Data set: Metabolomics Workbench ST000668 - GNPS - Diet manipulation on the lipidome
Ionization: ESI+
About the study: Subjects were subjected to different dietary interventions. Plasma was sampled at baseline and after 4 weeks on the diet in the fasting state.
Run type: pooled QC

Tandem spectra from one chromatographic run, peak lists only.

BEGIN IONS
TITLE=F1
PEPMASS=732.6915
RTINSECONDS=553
732.6937 8
730.6012 7
711.6266 29
711.5644 100
710.6232 11
695.5725 6
680.6146 9
550.4870 4
412.3472 5
370.3522 5
369.3492 47
343.2242 5
END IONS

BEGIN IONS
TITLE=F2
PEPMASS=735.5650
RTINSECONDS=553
735.5687 10
732.6953 16
732.5531 10
730.6061 6
711.6319 17
711.5624 100
710.6249 13
695.5724 4
680.6179 11
576.5018 5
494.4247 4
370.3539 21
369.3484 49
184.0717 5
END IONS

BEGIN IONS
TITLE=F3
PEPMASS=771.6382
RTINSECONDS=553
771.6313 7
760.5792 100
735.6418 19
735.5656 23
711.6310 4
711.5627 19
439.3761 5
369.3490 6
184.0718 25
END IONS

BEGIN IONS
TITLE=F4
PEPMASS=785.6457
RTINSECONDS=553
785.6470 24
771.6298 10
771.5895 20
760.6368 38
760.5793 100
735.6390 20
735.5650 23
711.6239 5
711.5615 21
575.5008 6
463.3752 5
439.3769 5
369.3505 6
184.0715 37
END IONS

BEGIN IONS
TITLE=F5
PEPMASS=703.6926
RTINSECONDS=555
703.6940 85
687.5658 51
640.6252 100
END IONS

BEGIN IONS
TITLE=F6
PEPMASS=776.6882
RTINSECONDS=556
776.6905 21
747.6360 43
736.6404 100
575.4956 9
547.4668 11
519.4381 51
491.4073 14
463.3746 8
439.3758 37
437.3637 5
88.1124 8
END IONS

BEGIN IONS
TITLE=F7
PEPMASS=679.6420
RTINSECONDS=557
673.5858 18
661.6637 27
644.6377 49
643.6398 9
642.6303 5
638.6158 22
371.3577 10
370.3529 16
369.3495 100
358.3378 5
292.2992 6
161.1324 5
END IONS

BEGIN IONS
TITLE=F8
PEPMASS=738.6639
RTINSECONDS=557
696.5908 65
679.6111 41
661.6647 7
644.6376 12
521.4421 6
520.4429 4
441.3795 5
440.3782 6
439.3733 4
369.3497 100
311.2193 8
293.2101 4
END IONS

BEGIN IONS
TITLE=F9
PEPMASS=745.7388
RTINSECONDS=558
745.7347 12
741.5982 100
738.6472 44
696.5905 29
679.6117 18
644.6333 5
440.3778 6
369.3504 26
88.1119 17
END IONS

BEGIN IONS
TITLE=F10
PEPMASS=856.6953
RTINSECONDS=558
836.7286 100
745.7380 13
741.5986 79
738.6469 33
696.5897 20
679.6146 11
591.4957 14
577.5125 9
563.4634 23
549.4858 15
537.4487 12
523.4706 11
369.3500 10
184.0723 19
END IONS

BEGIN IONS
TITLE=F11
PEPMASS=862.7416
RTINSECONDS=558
862.7465 100
856.7285 99
845.7215 10
836.7305 22
741.5999 24
738.6470 10
617.5098 6
591.4948 10
589.4793 22
575.5002 9
565.4805 16
563.4647 20
549.4837 18
184.0723 7
END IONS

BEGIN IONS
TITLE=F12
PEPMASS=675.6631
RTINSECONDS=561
675.6620 20
658.6370 6
642.2778 10
640.6241 100
360.3503 58
END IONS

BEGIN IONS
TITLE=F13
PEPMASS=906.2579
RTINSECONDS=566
906.2554 100
889.2286 1
868.7058 5
762.6558 1
503.1035 1
429.0875 14
415.0344 1
359.0265 3
355.0685 9
299.0605 2
295.1020 1
239.0933 2
184.0717 1
END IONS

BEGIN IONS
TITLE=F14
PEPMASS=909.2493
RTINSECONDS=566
909.2574 100
906.7278 8
906.2563 35
598.4882 2
432.0865 3
431.0856 4
430.0884 4
429.0862 8
359.0272 2
357.0669 3
356.0692 3
355.0685 6
299.0610 2
239.0938 2
END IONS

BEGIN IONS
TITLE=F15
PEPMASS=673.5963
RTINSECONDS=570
673.5894 69
369.3495 100
367.3369 20
305.2470 8
161.1303 6
147.1153 5
135.1164 7
END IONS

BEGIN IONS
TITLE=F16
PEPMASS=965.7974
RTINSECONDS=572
930.7577 12
888.7579 100
871.7321 48
853.7193 7
615.4944 30
604.5339 7
603.5314 6
601.5142 5
591.4931 9
589.4791 20
577.5150 15
575.4990 11
END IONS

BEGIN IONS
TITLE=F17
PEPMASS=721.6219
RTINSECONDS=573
721.6179 30
717.5959 100
712.6387 59
685.5486 5
551.4999 6
523.4674 7
495.4390 28
467.4053 15
439.3755 27
59.0624 7
END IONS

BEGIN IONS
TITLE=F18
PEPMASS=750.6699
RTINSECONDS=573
750.6670 22
743.6128 100
717.5953 10
712.6394 5
88.1125 4
END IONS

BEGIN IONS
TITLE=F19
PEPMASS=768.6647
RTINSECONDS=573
753.6631 15
750.6649 30
750.5504 5
743.6105 100
717.5979 10
END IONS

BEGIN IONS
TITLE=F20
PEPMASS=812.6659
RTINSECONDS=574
788.6691 100
788.5945 7
782.7177 7
782.5633 25
771.6438 5
753.6603 5
750.6675 6
743.6124 16
601.5165 5
575.4997 5
515.4090 6
491.4072 6
467.4060 15
184.0718 23
END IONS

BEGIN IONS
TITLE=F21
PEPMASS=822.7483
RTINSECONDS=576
808.7258 20
808.5762 41
779.6778 10
769.6268 100
764.6653 4
577.5150 7
184.0716 6
END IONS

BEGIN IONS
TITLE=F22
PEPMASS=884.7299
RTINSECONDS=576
884.7323 100
867.7006 11
822.7365 10
822.6532 38
808.7272 20
808.5763 39
779.6771 13
769.6265 98
764.6718 5
577.5140 7
575.4980 38
573.4854 22
END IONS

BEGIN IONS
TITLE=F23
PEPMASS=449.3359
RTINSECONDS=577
391.2795 12
279.1570 5
167.0325 13
149.0221 100
59.0620 5
END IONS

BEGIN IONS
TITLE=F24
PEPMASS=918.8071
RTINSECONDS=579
918.7981 100
910.7459 78
893.7181 16
890.7692 59
883.7689 42
873.7439 7
821.6565 6
617.5072 16
605.5435 9
603.5303 12
601.5143 40
599.4990 64
591.4948 16
577.5137 9
END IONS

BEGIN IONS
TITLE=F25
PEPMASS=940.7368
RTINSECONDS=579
940.7345 100
918.7802 97
910.7424 45
905.7531 9
890.7666 29
890.7176 13
883.7643 46
621.4841 11
619.5212 10
617.5067 9
605.5448 14
603.5306 12
601.5137 24
599.4974 41
END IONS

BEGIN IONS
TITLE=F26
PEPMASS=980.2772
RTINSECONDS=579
980.2714 100
963.7231 13
963.2449 1
940.7369 7
918.7955 4
910.7430 2
890.7498 2
883.7653 2
503.1058 8
429.0871 9
359.0267 2
355.0685 6
299.0608 4
239.0933 2
END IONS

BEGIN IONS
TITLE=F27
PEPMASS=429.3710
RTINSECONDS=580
279.0980 56
237.0970 50
237.0604 18
219.0919 15
219.0578 32
209.0666 24
195.0518 36
195.0164 75
177.0879 9
177.0421 44
177.0055 32
165.0929 33
149.9722 10
149.0229 100
END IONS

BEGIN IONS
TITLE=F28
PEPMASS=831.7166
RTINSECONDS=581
831.7117 76
810.5938 100
800.6669 27
790.6866 55
601.5173 13
577.5156 13
575.5000 6
573.4843 11
517.4240 8
495.4390 7
493.4240 17
491.4089 11
184.0717 23
59.0622 19
END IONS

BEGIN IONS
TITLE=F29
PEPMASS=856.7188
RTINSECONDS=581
856.7114 67
845.7332 39
845.6561 100
840.6987 70
831.7045 6
823.6710 6
810.5933 6
758.5639 5
521.4542 7
519.4339 6
184.0714 10
END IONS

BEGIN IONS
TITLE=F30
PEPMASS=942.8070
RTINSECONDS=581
907.7701 36
856.7127 100
845.7326 36
845.6572 88
840.7028 61
831.7134 5
823.6794 5
758.5659 5
623.4953 8
605.5457 21
597.4851 5
521.4510 5
184.0726 15
END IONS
